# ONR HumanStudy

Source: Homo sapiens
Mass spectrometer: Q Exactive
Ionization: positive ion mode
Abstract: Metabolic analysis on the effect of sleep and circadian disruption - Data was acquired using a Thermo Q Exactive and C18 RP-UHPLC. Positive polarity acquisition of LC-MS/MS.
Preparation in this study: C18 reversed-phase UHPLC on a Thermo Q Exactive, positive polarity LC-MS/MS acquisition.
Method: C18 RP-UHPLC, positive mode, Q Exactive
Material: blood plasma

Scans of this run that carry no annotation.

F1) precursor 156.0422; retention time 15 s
74.0965  18
75.0999  1
96.9217  1
96.9685  2
98.9188  1
110.0712  4
112.0522  2
130.0629  12
131.0663  1
132.0610  1
156.0420  100

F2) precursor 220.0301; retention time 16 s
62.9820  3
80.9479  8
82.9449  44
83.0216  6
84.0806  1
84.9597  2
87.9768  2
90.9765  73
91.9796  2
104.1069  100
104.9924  1
118.0863  2
120.0033  3
132.9872  3
159.0503  10
160.0344  14
161.0381  1
162.0499  89
163.0538  5
164.0292  12
177.0610  17
203.0541  9

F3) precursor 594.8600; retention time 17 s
80.9478  19
82.9456  6
96.9217  62
98.9189  33
104.1071  8
112.8956  100
114.8931  46
116.8922  5
162.0502  10
178.0264  6
180.9053  7
191.0399  17
216.9251  5
359.0479  5
381.0255  16
403.0076  40
404.0180  7
418.9806  18
460.9737  7
476.9395  11
478.9368  10
522.9753  5

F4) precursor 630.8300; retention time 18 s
80.9479  26
96.9217  64
98.9188  32
104.1069  12
112.8956  98
114.8931  37
135.0029  14
150.9769  12
162.0521  11
180.9044  14
191.0400  17
315.0782  32
316.0828  12
337.0609  100
338.0641  77
339.0691  17
353.0322  14
396.9933  17
403.0072  47
418.9811  20
476.9399  23
478.9466  12

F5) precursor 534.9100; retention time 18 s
80.9478  8
96.9217  23
98.9188  8
112.8956  32
114.8931  12
135.0029  6
162.0522  4
180.9063  4
191.0404  6
199.9936  5
315.0846  5
353.0333  4
359.0435  13
381.0255  24
403.0073  100
404.0099  12
418.9816  11
460.9656  28
461.9792  4
462.9633  20
476.9482  5
500.9939  5

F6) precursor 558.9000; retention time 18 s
80.9478  25
82.9449  14
96.9217  36
98.9200  15
112.8957  34
114.8944  11
135.0029  43
150.9787  19
162.0496  14
164.9302  13
191.0430  9
207.0172  9
234.9850  9
280.0944  7
337.0609  27
381.0165  25
390.9931  11
403.0071  100
404.0123  21
460.9750  7
462.9623  20
522.9748  10

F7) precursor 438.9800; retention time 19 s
62.9821  4
80.9479  4
96.9217  3
135.0029  6
150.9768  3
154.9690  8
160.0603  4
162.0500  5
164.9321  2
191.0403  2
199.9908  5
204.0633  1
234.9817  2
255.0324  2
258.9794  3
293.0970  3
323.0256  1
335.0251  1
381.0244  13
382.0234  2
403.0074  100
404.0104  12

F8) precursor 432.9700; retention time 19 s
80.9478  5
82.9449  2
96.9217  2
112.8968  1
135.0029  8
140.0701  3
164.9319  1
194.0244  1
203.0797  1
204.0244  3
215.9646  3
269.0533  1
279.0599  2
315.0799  4
337.0610  32
359.0435  5
375.0158  3
396.9987  100
398.0022  10
398.9992  7

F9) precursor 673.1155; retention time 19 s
132.0034  3
138.0528  2
175.0452  2
182.0421  2
199.9906  8
203.0768  4
204.0242  9
217.0560  2
221.0869  2
247.0656  3
255.0319  2
279.0555  5
315.0786  65
316.0822  8
323.0198  2
337.0612  100
338.0643  15
339.0671  2
359.0437  3
381.0253  44
382.0290  5
673.1151  6

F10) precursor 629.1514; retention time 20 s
132.0032  2
138.0525  1
175.0454  1
203.0766  3
204.0242  7
217.0556  1
221.0867  1
233.0506  1
247.0657  2
279.0553  3
315.0786  13
316.0824  1
337.0609  100
338.0641  12
339.0682  1

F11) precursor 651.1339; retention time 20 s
138.0527  1
182.0422  3
199.9908  3
204.0244  2
255.0327  1
257.0478  1
257.0739  1
269.0476  9
287.0580  4
301.0367  2
315.0788  100
316.0822  13
317.0839  2
337.0602  2
359.0432  64
360.0462  8

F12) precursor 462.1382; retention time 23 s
56.9654  3
127.0379  4
176.0658  17
199.0778  3
225.0580  10
226.0462  3
243.0650  24
244.0701  2
248.0850  14
260.0827  3
261.0810  3
269.0490  11
284.0338  2
287.0542  40
288.0603  3
305.0642  20
319.1573  3
331.0440  100
332.0464  14
349.0596  2
359.0426  3
405.9496  6
